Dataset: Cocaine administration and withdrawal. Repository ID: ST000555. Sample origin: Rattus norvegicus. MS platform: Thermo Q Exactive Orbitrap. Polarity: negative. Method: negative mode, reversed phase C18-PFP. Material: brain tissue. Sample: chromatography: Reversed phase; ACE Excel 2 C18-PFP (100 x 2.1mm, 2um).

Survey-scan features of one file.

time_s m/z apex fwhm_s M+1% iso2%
172 343.2 5.6e3 4 - -
172 387.4 5.6e3 3 - -
173 330.2 3.2e4 2 17 -
173 494.9 3.1e4 2 33 -
173 639.9 3.0e4 2 45 -
173 423.2 1.6e4 5 - -
173 183.1 1.3e4 3 - -
173 497.1 1.3e4 2 - -
173 476.3 8.9e3 4 - -
173 240.1 7.9e3 3 - -
173 598.0 7.8e3 3 - -
173 664.1 6.3e3 3 - -
173 634.1 6.2e3 3 - -
173 996.3 5.9e3 5 - -
173 541.4 5.6e3 3 - -
173 428.2 3.3e4 3 22 22
173 181.1 3.1e4 2 15 -
173 642.0 2.1e4 3 - -
173 328.2 1.9e4 2 - -
173 786.1 1.6e4 3 - -
173 839.1 1.6e4 2 71 -
173 748.7 1.5e4 2 - -
173 859.1 1.5e4 2 - -
173 332.2 1.5e4 2 23 -
173 574.2 1.1e4 2 - -
173 329.5 1.1e4 2 - -
173 624.2 1.1e4 2 - -
173 658.0 1.0e4 3 28 -
173 639.1 9.1e3 2 - -
173 660.2 9.0e3 2 - -
173 926.4 8.3e3 3 - -
173 877.9 7.5e3 3 - -
173 661.2 7.2e3 2 - -
173 856.4 7.1e3 3 - -
173 861.0 7.0e3 4 - -
173 961.9 6.6e3 3 - -
173 655.8 6.5e3 2 64 -
173 884.2 6.5e3 4 30 -
173 433.3 5.9e3 4 - -
173 797.1 5.8e3 3 - -
